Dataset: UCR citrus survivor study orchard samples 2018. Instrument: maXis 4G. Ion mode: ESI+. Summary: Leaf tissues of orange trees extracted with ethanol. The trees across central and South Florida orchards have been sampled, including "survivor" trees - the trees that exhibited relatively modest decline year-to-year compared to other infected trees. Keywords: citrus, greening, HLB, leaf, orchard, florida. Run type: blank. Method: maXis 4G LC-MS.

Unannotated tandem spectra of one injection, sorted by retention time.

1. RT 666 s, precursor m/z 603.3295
|mz|intensity|
|-----|-----|
|601.5013|16|
|584.2354|14|
|562.1749|16|
|438.9923|14|
|377.2592|15|
|350.9951|13|
|350.1426|31|
|349.1455|100|
|346.2514|40|
|345.2395|71|
|343.2116|12|
|338.1046|12|
|331.2285|12|
|327.1611|12|
|281.0822|14|
|261.1786|15|
|243.1720|23|
|211.0612|12|
|199.0684|13|
|180.0799|14|
|165.0486|15|
|135.0345|15|
|125.0552|26|
|121.0982|13|
|115.0616|15|
|104.9922|12|
|81.0296|58|
|80.9476|15|

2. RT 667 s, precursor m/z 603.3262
|mz|intensity|
|-----|-----|
|601.5160|9|
|582.3011|9|
|479.5405|5|
|446.9366|5|
|432.3861|4|
|389.7197|5|
|389.0382|5|
|386.1103|6|
|376.8290|5|
|375.2137|5|
|360.3295|5|
|358.2486|7|
|350.1375|13|
|349.1419|100|
|349.0870|5|
|346.2493|14|
|345.2378|28|
|345.1651|5|
|281.0938|5|
|255.8023|4|
|249.1510|5|
|249.1034|6|
|243.1706|7|
|186.9875|4|
|184.0773|4|
|179.1026|5|
|157.8942|5|
|125.0544|7|

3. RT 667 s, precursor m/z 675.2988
|mz|intensity|
|-----|-----|
|673.5052|8|
|595.9895|10|
|550.4716|9|
|549.3634|8|
|545.4733|9|
|541.3419|9|
|536.5222|9|
|428.2804|13|
|351.1445|11|
|350.1431|31|
|349.1415|100|
|348.9821|11|
|345.2402|13|
|339.1909|9|
|336.8593|9|
|335.1538|7|
|326.9393|10|
|312.1118|9|
|275.0685|9|
|263.2589|9|
|262.2478|19|
|243.1797|10|
|210.9848|9|
|197.0559|10|
|185.0709|10|
|125.0600|9|
|119.0845|11|
|94.0665|7|

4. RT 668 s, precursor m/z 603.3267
|mz|intensity|
|-----|-----|
|601.5313|10|
|599.5429|8|
|529.4248|8|
|464.8524|9|
|447.2236|7|
|421.0096|9|
|370.1486|9|
|350.1416|21|
|349.1410|100|
|349.1102|15|
|347.2457|12|
|346.2434|12|
|345.2392|96|
|345.1517|8|
|341.1659|13|
|299.1020|9|
|281.1483|14|
|274.0785|8|
|244.1767|8|
|243.1726|27|
|216.9237|11|
|205.1884|8|
|186.1262|12|
|179.9422|9|
|161.0286|9|
|143.0670|7|
|135.1196|8|
|125.0590|18|

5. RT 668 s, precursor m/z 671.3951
|mz|intensity|
|-----|-----|
|669.3561|8|
|669.3181|9|
|668.3594|9|
|576.6769|9|
|487.8064|10|
|446.7141|12|
|413.9754|10|
|409.1599|11|
|367.1883|8|
|350.1452|12|
|349.1423|100|
|346.2493|12|
|345.2421|39|
|267.1194|9|
|261.1084|10|
|261.0435|8|
|258.0876|9|
|255.1163|8|
|243.1757|16|
|237.0999|12|
|205.0445|11|
|202.8602|9|
|187.0419|8|
|184.8885|11|
|135.0812|9|
|135.0411|8|
|126.9697|8|
|125.0561|22|

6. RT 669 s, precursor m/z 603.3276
|mz|intensity|
|-----|-----|
|601.4388|10|
|600.3270|7|
|585.4482|6|
|580.2581|7|
|519.2485|7|
|437.1958|7|
|432.2787|7|
|369.0600|9|
|367.1436|6|
|360.2639|7|
|350.1391|16|
|349.1417|100|
|346.2231|6|
|345.2393|51|
|324.8099|7|
|299.0878|10|
|295.1050|8|
|278.1258|10|
|277.1894|6|
|262.2294|6|
|256.9760|7|
|253.1017|10|
|250.1814|7|
|244.1846|14|
|204.8979|7|
|182.8957|7|
|181.0900|9|
|145.0994|8|

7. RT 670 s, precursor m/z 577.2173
|mz|intensity|
|-----|-----|
|575.4916|9|
|460.3137|9|
|428.0107|9|
|378.9531|7|
|350.1447|20|
|349.2307|13|
|349.1424|100|
|345.2924|7|
|345.2382|14|
|328.1788|6|
|321.1461|10|
|319.2340|10|
|315.2816|8|
|308.1359|6|
|306.9383|7|
|301.0342|6|
|292.2243|6|
|281.0245|8|
|279.1541|9|
|251.0633|13|
|245.1815|7|
|244.1597|6|
|215.0523|8|
|195.0320|6|
|162.9016|8|
|161.1035|7|
|137.0962|6|
|82.9451|8|

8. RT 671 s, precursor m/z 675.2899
|mz|intensity|
|-----|-----|
|672.4792|8|
|605.8229|9|
|560.4304|10|
|555.3615|8|
|551.4853|9|
|551.4317|13|
|550.4844|8|
|546.4987|9|
|505.5072|8|
|489.2450|7|
|446.2793|9|
|436.9123|11|
|414.2645|9|
|383.0758|12|
|350.1480|12|
|349.1401|100|
|345.2367|12|
|345.1977|11|
|268.9648|8|
|263.1468|8|
|253.1013|8|
|251.0794|8|
|244.1696|14|
|220.9012|7|
|209.0744|7|
|134.1057|10|
|119.0910|10|
|109.1018|9|

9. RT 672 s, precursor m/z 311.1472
|mz|intensity|
|-----|-----|
|309.2004|67|
|302.0045|27|
|297.1170|22|
|291.9956|18|
|291.2194|30|
|287.1166|24|
|261.9965|21|
|260.8696|21|
|258.0734|33|
|257.0838|100|
|253.1419|21|
|253.0464|23|
|246.9480|25|
|243.0621|48|
|237.1191|29|
|229.0063|21|
|215.0343|44|
|203.0669|19|
|201.1552|17|
|197.9983|21|
|191.1885|23|
|189.0520|34|
|185.0595|26|
|182.0910|30|
|181.0794|44|
|179.9777|24|
|179.0900|25|
|107.0102|28|

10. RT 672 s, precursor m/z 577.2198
|mz|intensity|
|-----|-----|
|575.4574|11|
|574.4930|15|
|573.4106|11|
|570.2811|13|
|529.7990|15|
|507.2370|12|
|501.4084|13|
|477.3624|11|
|413.8986|12|
|411.2343|13|
|375.3244|19|
|372.9816|11|
|361.7832|11|
|350.1451|38|
|349.1468|100|
|345.2332|13|
|323.0953|13|
|321.1477|13|
|291.7765|13|
|267.1220|13|
|251.1234|15|
|244.1893|14|
|194.1172|11|
|187.8654|11|
|184.8938|14|
|168.9800|13|
|109.0976|21|
|90.9847|12|

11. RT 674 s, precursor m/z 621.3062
|mz|intensity|
|-----|-----|
|621.3006|100|
|619.4295|21|
|619.3751|27|
|619.3416|15|
|594.2673|15|
|561.2991|20|
|459.2090|15|
|448.2237|15|
|445.8399|15|
|433.2142|24|
|429.3581|15|
|425.2622|15|
|408.0946|15|
|365.1320|15|
|334.1078|15|
|328.7624|18|
|297.1783|15|
|295.1508|18|
|295.1128|15|
|279.1220|14|
|252.8811|19|
|234.1211|15|
|221.0063|16|
|210.9123|14|
|210.1123|16|
|204.0706|16|
|123.0426|22|
|83.0820|15|

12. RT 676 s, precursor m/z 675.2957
|mz|intensity|
|-----|-----|
|673.5027|9|
|673.3763|11|
|551.5116|12|
|531.3519|14|
|490.4305|11|
|489.4597|11|
|457.8392|10|
|437.1994|9|
|360.3033|8|
|350.1404|25|
|349.1406|100|
|347.7915|8|
|345.2441|13|
|313.1329|8|
|312.7868|9|
|305.0900|10|
|299.1541|9|
|295.1857|9|
|283.1140|9|
|248.8546|12|
|215.0207|10|
|200.9353|9|
|183.1029|11|
|179.0719|10|
|167.0367|10|
|124.1241|10|
|115.8567|10|
|97.0639|10|

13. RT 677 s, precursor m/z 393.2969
|mz|intensity|
|-----|-----|
|393.3011|100|
|391.2340|11|
|384.0807|11|
|350.1627|10|
|348.9227|11|
|338.3382|12|
|323.1025|9|
|310.1001|12|
|307.0328|16|
|290.0171|11|
|289.0121|9|
|267.1068|9|
|264.1563|10|
|259.0936|12|
|233.1148|11|
|228.0735|8|
|223.0890|13|
|222.9777|12|
|215.1014|11|
|213.0497|10|
|205.0871|16|
|167.0348|19|
|152.9965|12|
|150.0320|12|
|149.0217|88|
|119.0835|11|
|108.0410|9|
|85.1012|13|

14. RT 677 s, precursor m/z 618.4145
|mz|intensity|
|-----|-----|
|615.5923|15|
|607.5132|17|
|561.2942|18|
|418.7117|17|
|394.3041|15|
|361.3244|32|
|361.2791|20|
|360.3234|100|
|360.2779|15|
|337.1811|14|
|327.1575|19|
|323.0246|14|
|304.9645|16|
|299.0963|14|
|288.8431|17|
|287.1938|16|
|281.0735|93|
|249.1074|16|
|243.9206|19|
|236.8880|23|
|229.0855|27|
|226.9601|17|
|215.1273|16|
|211.0764|18|
|209.1109|16|
|203.8776|16|
|195.0594|20|
|179.1021|16|

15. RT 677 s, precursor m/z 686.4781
|mz|intensity|
|-----|-----|
|683.4666|10|
|633.8975|11|
|586.3126|10|
|584.7549|8|
|498.2794|9|
|457.1278|10|
|415.8555|10|
|376.1654|9|
|360.3206|8|
|350.1355|34|
|349.1407|100|
|345.2381|8|
|333.0358|8|
|269.0801|9|
|269.0168|7|
|259.1006|10|
|243.7815|8|
|243.1706|8|
|233.1142|8|
|231.1011|9|
|222.9848|10|
|195.0943|7|
|193.0023|10|
|163.1618|9|
|153.0522|13|
|147.9044|10|
|137.0632|10|
|81.0301|9|

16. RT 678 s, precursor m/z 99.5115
|mz|intensity|
|-----|-----|
|98.0074|16|
|97.0085|100|
|93.0556|8|
|89.0041|10|
|88.0024|43|
|83.9984|9|
|78.9974|43|

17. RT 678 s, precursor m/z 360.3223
|mz|intensity|
|-----|-----|
|360.3260|100|
|358.3687|12|
|358.2817|14|
|358.1567|11|
|355.9724|14|
|322.1267|9|
|317.9997|11|
|317.1324|14|
|301.1397|12|
|298.9000|12|
|295.1131|8|
|262.0231|12|
|258.9745|14|
|256.1290|14|
|240.0932|13|
|234.1262|12|
|226.9494|13|
|212.8819|8|
|205.0830|15|
|198.8802|12|
|190.8987|7|
|184.8849|11|
|157.9846|7|
|133.9753|12|
|101.0703|14|
|97.0246|15|
|85.0238|16|
|80.9478|28|

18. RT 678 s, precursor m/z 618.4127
|mz|intensity|
|-----|-----|
|540.0135|14|
|524.7328|10|
|515.2297|10|
|503.2071|12|
|460.3628|9|
|440.4789|14|
|361.3317|12|
|360.3245|100|
|308.9500|10|
|295.1194|10|
|284.1121|14|
|282.0839|10|
|280.1313|16|
|254.9140|10|
|251.0817|11|
|248.8664|12|
|235.2442|11|
|235.1372|11|
|213.0526|13|
|198.0961|10|
|186.9605|11|
|180.0069|11|
|175.1125|10|
|174.0074|12|
|163.1516|12|
|151.0761|14|
|127.9468|9|
|123.0414|12|

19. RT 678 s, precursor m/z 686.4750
|mz|intensity|
|-----|-----|
|683.4764|10|
|683.3571|13|
|653.5258|11|
|598.3732|9|
|558.2657|11|
|528.2491|11|
|388.7481|9|
|367.1674|11|
|350.1498|12|
|349.1401|100|
|337.1995|11|
|313.2680|10|
|305.1346|10|
|300.9966|15|
|293.1739|9|
|281.0730|10|
|265.1413|9|
|254.1967|12|
|250.1266|10|
|249.1805|11|
|244.1770|9|
|242.8508|10|
|185.8867|10|
|164.1532|13|
|151.0697|14|
|124.0426|9|
|123.9583|10|
|95.0862|13|

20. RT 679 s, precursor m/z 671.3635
|mz|intensity|
|-----|-----|
|669.4390|23|
|669.3339|17|
|668.4580|18|
|547.6075|11|
|512.8321|12|
|446.7162|11|
|414.2710|13|
|413.2709|17|
|409.2907|10|
|350.1402|24|
|349.1383|100|
|345.2328|22|
|340.6996|10|
|330.9600|10|
|324.7220|10|
|320.2400|12|
|318.1051|10|
|215.0847|11|
|193.0844|10|
|184.8870|11|
|150.0592|10|
|145.9014|10|
|125.0551|12|
|125.0229|10|
|123.0430|11|
|97.0650|12|
|90.9824|10|
|81.0328|14|

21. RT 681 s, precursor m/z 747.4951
|mz|intensity|
|-----|-----|
|747.4947|100|
|745.4858|31|
|743.4814|27|
|698.8740|13|
|664.7701|13|
|653.8798|14|
|647.5810|13|
|621.4968|17|
|603.5315|13|
|505.7428|13|
|441.1789|13|
|424.0554|13|
|340.2679|13|
|339.2898|13|
|310.3033|33|
|297.2859|13|
|263.2294|12|
|245.8421|20|
|227.0693|13|
|208.9172|14|
|201.0900|14|
|195.0052|19|
|189.9803|13|
|148.9927|37|
|138.1332|14|
|136.0498|16|
|85.0986|15|
|79.0521|13|

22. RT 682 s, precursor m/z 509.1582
|mz|intensity|
|-----|-----|
|507.3484|8|
|507.2599|8|
|422.2386|11|
|418.9414|9|
|405.0723|8|
|372.1744|8|
|321.1739|9|
|320.2176|9|
|311.1776|9|
|299.0863|21|
|285.8092|9|
|283.2568|9|
|281.0778|100|
|265.0825|9|
|262.1445|10|
|256.2615|9|
|251.0687|84|
|249.1834|9|
|248.1021|10|
|225.0787|10|
|221.0981|11|
|167.1026|8|
|165.0196|10|
|156.9820|8|
|135.0004|8|
|101.0712|9|
|101.0573|11|
|85.0258|10|

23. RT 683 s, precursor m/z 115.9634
|mz|intensity|
|-----|-----|
|115.9626|100|
|92.9484|39|

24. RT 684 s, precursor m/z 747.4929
|mz|intensity|
|-----|-----|
|747.5025|100|
|745.4804|52|
|745.3630|11|
|744.5521|10|
|625.4866|10|
|622.4937|18|
|621.4745|13|
|604.5568|11|
|594.3188|14|
|471.1429|12|
|441.3254|12|
|381.0023|11|
|376.9775|12|
|354.2696|10|
|339.2833|14|
|313.1469|13|
|274.7539|10|
|242.9363|14|
|239.1215|12|
|221.1453|14|
|209.0414|11|
|184.8844|10|
|182.8911|10|
|167.0070|10|
|148.9967|37|
|109.0962|10|
|95.0855|10|
|78.9774|10|

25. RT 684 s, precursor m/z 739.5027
|mz|intensity|
|-----|-----|
|737.4780|9|
|735.6494|7|
|722.4767|7|
|638.5505|8|
|617.5248|7|
|613.4837|24|
|541.2071|7|
|528.4617|8|
|456.0283|10|
|338.9431|7|
|337.2721|25|
|335.2474|16|
|309.3033|7|
|308.2884|14|
|307.2847|14|
|306.2772|100|
|305.2648|29|
|304.2609|51|
|281.0788|7|
|269.8594|7|
|268.8165|7|
|257.0276|7|
|199.8445|10|
|197.0850|9|
|184.8914|7|
|146.1115|11|
|135.0471|11|
|119.0841|7|

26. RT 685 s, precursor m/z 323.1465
|mz|intensity|
|-----|-----|
|323.1501|37|
|321.2520|10|
|311.1292|14|
|305.1450|10|
|302.7619|14|
|297.1107|56|
|295.1541|10|
|285.1109|39|
|282.2776|12|
|281.0769|100|
|271.0998|27|
|259.0978|10|
|257.0789|10|
|255.0632|25|
|243.8858|21|
|242.0740|10|
|241.0492|38|
|239.0700|31|
|227.0656|13|
|225.0486|10|
|197.0961|11|
|196.0527|11|
|165.0729|17|
|157.0606|12|
|155.0833|24|
|153.0684|18|
|111.0815|10|
|81.0709|12|

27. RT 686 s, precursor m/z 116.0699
|mz|intensity|
|-----|-----|
|116.0699|100|
|93.9547|5|
|92.9442|3|
|77.9405|4|

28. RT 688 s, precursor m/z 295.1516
|mz|intensity|
|-----|-----|
|295.1499|100|
|293.2188|22|
|293.1735|17|
|286.0153|10|
|270.0822|9|
|266.0695|17|
|256.2629|7|
|241.0838|14|
|240.1478|15|
|235.1335|20|
|213.8707|11|
|213.0501|13|
|203.2020|11|
|195.0975|11|
|193.1655|17|
|190.9988|13|
|149.1270|26|
|149.0205|16|
|126.0517|9|
|121.0284|9|
|90.9797|13|
|85.0270|14|

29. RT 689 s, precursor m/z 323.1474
|mz|intensity|
|-----|-----|
|323.1476|38|
|321.2291|9|
|297.1090|30|
|296.9992|8|
|282.0811|21|
|281.1498|7|
|281.0771|100|
|280.0051|7|
|271.0955|9|
|269.1191|7|
|265.0902|12|
|261.8902|8|
|259.0872|7|
|255.0653|13|
|243.0668|25|
|241.0467|22|
|239.0657|12|
|235.1329|7|
|227.0696|11|
|225.0861|11|
|225.0648|7|
|213.0539|11|
|199.0692|7|
|183.0761|12|
|182.0769|7|
|175.0374|9|
|155.0838|7|
|128.0672|10|

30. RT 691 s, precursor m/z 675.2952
|mz|intensity|
|-----|-----|
|673.4476|12|
|673.3107|13|
|562.2689|15|
|552.5068|16|
|550.5077|18|
|414.2643|12|
|401.1557|13|
|365.1640|14|
|355.1426|12|
|350.1398|42|
|349.1420|100|
|349.0568|16|
|345.2358|50|
|328.8656|15|
|315.1962|13|
|283.1407|15|
|271.1583|13|
|264.1304|15|
|249.1072|12|
|243.1689|12|
|197.1184|13|
|193.0827|17|
|190.9030|12|
|178.1688|12|
|166.9830|13|
|165.1475|12|
|165.0287|13|
|95.0836|13|

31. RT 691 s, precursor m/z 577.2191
|mz|intensity|
|-----|-----|
|575.5060|64|
|574.4182|15|
|519.2748|13|
|505.2489|17|
|490.4420|15|
|438.7418|17|
|350.1253|18|
|349.1382|100|
|347.2482|22|
|346.2631|20|
|335.1255|14|
|323.1439|14|
|251.0606|22|
|243.1702|16|
|243.1007|18|
|236.1233|14|
|235.0910|18|
|231.1199|15|
|225.0787|18|
|211.8874|17|
|205.0204|18|
|183.0397|17|
|181.0839|14|
|162.9091|24|
|161.1330|19|
|112.0091|13|
|85.0697|18|
|81.0283|26|

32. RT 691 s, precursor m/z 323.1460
|mz|intensity|
|-----|-----|
|323.1458|53|
|321.1649|19|
|299.0797|28|
|297.1121|19|
|285.1131|31|
|284.2968|18|
|281.0770|100|
|271.1053|24|
|265.0801|22|
|255.0606|31|
|253.0486|16|
|241.0838|19|
|239.0733|75|
|234.0841|16|
|227.0645|20|
|225.0887|25|
|215.0421|21|
|213.0519|31|
|211.0731|48|
|197.0967|21|
|195.0792|20|
|185.0542|31|
|183.0800|18|
|179.0829|17|
|169.0986|17|
|169.0636|25|
|117.0687|19|
|83.0670|17|

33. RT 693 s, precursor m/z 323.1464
|mz|intensity|
|-----|-----|
|321.1995|12|
|321.0680|12|
|299.0894|60|
|297.1096|75|
|297.0803|14|
|295.0805|14|
|284.9095|12|
|282.0926|15|
|281.0724|100|
|277.9088|14|
|277.1485|15|
|261.8995|17|
|259.1027|28|
|255.0654|31|
|252.1139|12|
|245.0781|11|
|241.0490|25|
|239.0726|55|
|203.0289|15|
|201.0548|22|
|187.1098|11|
|185.0603|30|
|183.0833|30|
|172.0546|14|
|137.0570|14|
|125.0618|12|
|119.0837|12|
|115.0510|11|

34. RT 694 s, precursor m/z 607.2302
|mz|intensity|
|-----|-----|
|605.5418|5|
|605.4258|9|
|605.3467|6|
|530.2513|6|
|521.7393|5|
|418.7019|7|
|404.9633|5|
|404.2939|5|
|367.9846|7|
|366.0133|5|
|351.1504|5|
|350.1425|36|
|349.1409|100|
|348.9055|5|
|346.2418|6|
|340.8434|5|
|307.1612|5|
|297.1373|7|
|280.1271|6|
|276.2112|6|
|261.0110|5|
|205.0454|6|
|203.0668|5|
|195.1045|6|
|151.1480|6|
|149.0544|5|
|123.0354|12|
|81.0303|6|

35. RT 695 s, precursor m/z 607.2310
|mz|intensity|
|-----|-----|
|605.4183|8|
|604.3230|6|
|599.5020|5|
|590.5012|5|
|583.1918|5|
|556.1580|7|
|549.0756|7|
|539.6686|5|
|424.9474|6|
|367.1678|6|
|351.1407|7|
|350.1431|31|
|349.1414|100|
|345.2602|5|
|332.1773|5|
|295.1086|6|
|285.0723|6|
|282.0850|5|
|281.0855|9|
|267.1053|7|
|213.0501|6|
|199.0828|7|
|184.8895|6|
|177.0203|6|
|175.0049|5|
|166.9901|5|
|155.0811|6|
|82.9446|6|

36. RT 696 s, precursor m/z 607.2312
|mz|intensity|
|-----|-----|
|604.4399|10|
|594.6340|8|
|558.6217|11|
|474.8491|6|
|463.3270|6|
|436.1961|7|
|418.8082|6|
|367.1641|6|
|362.7430|7|
|350.1443|45|
|349.1432|100|
|346.2359|9|
|345.2404|18|
|338.1086|6|
|333.2108|7|
|323.1442|8|
|283.1549|8|
|281.0708|8|
|275.0811|8|
|244.1743|6|
|241.0875|6|
|239.0857|6|
|159.1168|6|
|147.1194|7|
|123.0792|6|
|122.1046|8|
|99.0796|7|
|80.9465|6|

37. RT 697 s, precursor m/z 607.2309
|mz|intensity|
|-----|-----|
|546.4388|6|
|535.3885|6|
|405.2995|6|
|359.2119|5|
|355.0622|7|
|352.1830|5|
|351.1443|10|
|350.1522|10|
|350.1046|11|
|349.1383|100|
|349.1022|13|
|348.9389|5|
|346.2478|12|
|345.2069|5|
|338.0847|6|
|337.1516|6|
|332.9647|5|
|319.1861|5|
|285.1353|14|
|281.0991|5|
|249.1077|8|
|247.1979|7|
|184.1012|7|
|169.0866|11|
|166.0560|7|
|137.0571|6|
|132.9859|10|
|125.0542|6|

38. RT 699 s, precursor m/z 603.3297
|mz|intensity|
|-----|-----|
|601.5140|39|
|601.2840|22|
|600.5054|62|
|585.5789|17|
|542.4900|15|
|443.1924|15|
|409.9333|14|
|383.2201|15|
|353.2063|15|
|350.1427|27|
|349.1366|100|
|345.2369|100|
|341.2285|18|
|285.1266|17|
|281.0760|25|
|277.1357|15|
|275.1600|14|
|261.1804|14|
|251.0614|16|
|243.1689|20|
|239.1754|17|
|230.0357|14|
|210.9836|15|
|163.1469|18|
|161.1277|15|
|143.0656|14|
|139.0708|17|
|135.1149|19|

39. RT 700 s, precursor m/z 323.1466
|mz|intensity|
|-----|-----|
|323.1454|36|
|321.1652|18|
|321.1360|14|
|315.0273|13|
|311.1249|14|
|311.0686|10|
|300.0927|22|
|299.0902|25|
|297.1116|23|
|284.8770|13|
|282.0999|15|
|282.0745|12|
|281.0795|100|
|280.1988|10|
|271.0945|28|
|261.8957|18|
|255.0625|29|
|253.1419|12|
|253.0877|22|
|245.0667|12|
|241.0504|38|
|239.0679|62|
|227.0715|24|
|225.0766|11|
|213.0569|23|
|193.0796|12|
|149.1311|11|
|145.0630|10|

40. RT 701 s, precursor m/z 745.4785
|mz|intensity|
|-----|-----|
|745.4719|100|
|743.4512|8|
|742.5100|7|
|621.4866|23|
|620.4780|18|
|619.4744|33|
|600.5109|12|
|599.5065|25|
|535.2596|6|
|469.2681|10|
|451.2524|7|
|421.3503|8|
|421.0997|7|
|381.1954|7|
|355.0679|7|
|350.1382|7|
|345.2251|6|
|309.3030|8|
|308.2913|13|
|294.9288|7|
|284.0447|6|
|279.1693|10|
|149.9991|9|
|148.9971|70|
|141.0936|10|
|134.1043|9|
|133.9694|10|
|96.0868|7|

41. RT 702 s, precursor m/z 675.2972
|mz|intensity|
|-----|-----|
|673.5364|16|
|673.4475|21|
|673.2377|16|
|663.5340|16|
|632.9844|17|
|606.6791|14|
|551.4864|29|
|487.4219|14|
|415.3337|16|
|397.1825|16|
|387.1679|15|
|386.1982|16|
|381.1415|17|
|350.1454|40|
|349.1800|20|
|349.1425|100|
|347.2445|17|
|346.2452|17|
|341.1526|19|
|339.1309|16|
|297.1393|16|
|242.8280|15|
|239.0014|14|
|231.1753|15|
|179.0708|23|
|162.9074|18|
|126.0563|14|
|125.0567|14|

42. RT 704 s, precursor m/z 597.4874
|mz|intensity|
|-----|-----|
|597.4858|100|
|595.2551|17|
|543.4951|11|
|526.2444|9|
|511.2379|9|
|407.7366|10|
|403.3208|10|
|356.1841|13|
|349.2073|12|
|340.3617|9|
|333.1718|13|
|325.1185|11|
|313.1440|21|
|310.0963|9|
|272.1045|10|
|262.9258|10|
|259.0915|19|
|209.0705|13|
|194.9903|9|
|185.1353|14|
|181.1279|10|
|179.1762|9|
|157.0860|9|
|123.1168|21|
|122.9834|9|
|107.0505|10|
|81.0696|22|
|80.9512|9|

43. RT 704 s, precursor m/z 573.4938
|mz|intensity|
|-----|-----|
|573.4926|100|
|570.3029|13|
|530.2224|20|
|515.4509|10|
|509.8541|8|
|457.2330|8|
|367.1660|12|
|361.0275|8|
|349.1395|65|
|345.2444|28|
|284.7983|9|
|251.1320|8|
|249.0727|8|
|244.1728|13|
|239.0834|7|
|223.0912|8|
|213.0483|9|
|203.1809|8|
|185.0251|8|
|165.0941|14|
|163.0802|7|
|125.0630|13|
|119.9530|10|
|100.0521|8|
|99.0362|8|
|82.0706|9|
|82.0373|10|
|81.0332|7|

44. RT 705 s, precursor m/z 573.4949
|mz|intensity|
|-----|-----|
|573.4935|100|
|530.0294|9|
|517.4710|7|
|513.4116|6|
|441.1868|7|
|426.9685|8|
|418.7144|8|
|366.1111|6|
|349.1441|33|
|349.0554|9|
|345.2345|22|
|336.0853|6|
|313.1281|7|
|311.1469|6|
|307.1437|9|
|285.2837|7|
|244.8396|7|
|237.1060|10|
|197.0749|8|
|184.8849|7|
|183.0641|9|
|177.0901|8|
|165.0854|10|
|146.0046|7|
|125.0955|7|
|82.9443|9|
|81.0705|7|
|81.0315|14|

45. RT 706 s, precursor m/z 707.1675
|mz|intensity|
|-----|-----|
|707.1649|100|
|577.5139|22|
|544.9645|8|
|494.2602|9|
|487.0746|10|
|467.2552|8|
|447.1129|11|
|437.2331|10|
|399.2014|16|
|393.3283|8|
|388.0605|11|
|387.1580|9|
|383.1797|8|
|329.1595|8|
|327.1594|9|
|301.0583|8|
|251.0827|8|
|231.1183|8|
|225.0539|13|
|222.0922|8|
|216.9196|9|
|197.0449|8|
|189.9803|11|
|179.1099|8|
|158.9616|8|
|157.0730|13|
|126.0998|8|
|123.0392|15|

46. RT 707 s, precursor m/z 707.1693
|mz|intensity|
|-----|-----|
|707.1731|100|
|705.4630|2|
|703.5544|3|
|703.4720|2|
|641.7852|2|
|609.0468|2|
|581.5018|3|
|579.5391|4|
|577.5229|4|
|486.7359|2|
|432.0861|2|
|431.0798|2|
|373.1006|2|
|372.0904|4|
|371.0991|2|
|345.2488|2|
|327.1142|2|
|299.0895|2|
|274.0658|2|
|259.0954|2|
|253.1004|2|
|245.8526|2|
|241.0945|2|
|239.1711|2|
|228.0802|2|
|223.0590|3|
|209.0311|2|
|148.9314|2|

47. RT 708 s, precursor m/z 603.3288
|mz|intensity|
|-----|-----|
|601.5325|11|
|601.4855|10|
|601.2993|21|
|600.5123|31|
|545.4559|9|
|541.9682|8|
|515.4784|8|
|424.1380|9|
|408.2314|8|
|350.1447|35|
|349.1409|100|
|346.2375|11|
|345.2440|13|
|344.2396|10|
|342.1605|11|
|341.0075|10|
|339.1384|8|
|337.1709|10|
|273.9759|11|
|264.2675|9|
|256.2065|8|
|243.1777|28|
|233.1124|10|
|206.0909|10|
|205.0878|11|
|123.0405|24|
|111.0808|11|
|81.0289|11|

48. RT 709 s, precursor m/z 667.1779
|mz|intensity|
|-----|-----|
|665.4296|17|
|636.3897|18|
|625.7581|17|
|437.1705|18|
|430.0791|19|
|429.0900|100|
|400.9780|16|
|387.1676|18|
|355.0617|18|
|349.1466|30|
|347.1452|17|
|345.2417|25|
|341.0094|20|
|313.1041|16|
|296.1426|19|
|296.1016|17|
|288.0868|19|
|277.1858|17|
|253.1411|17|
|243.1768|21|
|239.0950|26|
|209.0136|21|
|207.0381|24|
|181.0830|18|
|165.0566|16|
|127.0404|25|
|115.0869|15|
|91.0564|17|

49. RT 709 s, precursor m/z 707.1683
|mz|intensity|
|-----|-----|
|707.1678|100|
|703.5691|4|
|650.5293|2|
|578.5089|4|
|575.3016|3|
|548.3744|3|
|541.0938|3|
|540.1343|2|
|477.2605|3|
|474.0633|2|
|443.0623|2|
|431.3568|2|
|373.0977|5|
|372.0996|7|
|360.0270|3|
|349.1386|3|
|345.2391|3|
|297.0829|2|
|295.1251|3|
|285.0166|3|
|277.0203|2|
|259.0902|4|
|235.1025|2|
|225.0777|2|
|195.1011|4|
|183.0452|3|
|153.9739|3|
|125.0987|3|

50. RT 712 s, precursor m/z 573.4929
|mz|intensity|
|-----|-----|
|573.4937|100|
|570.5613|10|
|542.8460|11|
|529.4504|14|
|515.4272|9|
|451.4221|9|
|393.1769|8|
|349.1410|25|
|345.2419|42|
|343.2385|9|
|315.1037|9|
|312.1797|8|
|311.1419|13|
|295.1614|10|
|291.1284|7|
|279.1635|10|
|259.0993|9|
|251.0692|8|
|243.1766|15|
|240.2500|10|
|237.1083|16|
|204.0758|8|
|175.1107|8|
|170.0622|8|
|162.9096|8|
|161.0999|11|
|123.0353|10|
|81.0318|12|

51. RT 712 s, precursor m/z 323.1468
|mz|intensity|
|-----|-----|
|323.1440|100|
|321.1620|39|
|297.1104|19|
|285.1118|30|
|283.0929|14|
|281.0834|81|
|271.0992|23|
|269.0818|27|
|255.0626|67|
|253.0849|21|
|244.0644|15|
|243.8721|14|
|243.0632|13|
|241.0471|41|
|239.0718|16|
|238.8743|21|
|233.8939|21|
|228.8934|14|
|225.0931|18|
|223.0930|14|
|222.0646|20|
|217.0518|23|
|213.0510|25|
|183.0790|22|
|179.0795|14|
|177.0851|16|
|172.0873|14|
|142.9952|14|
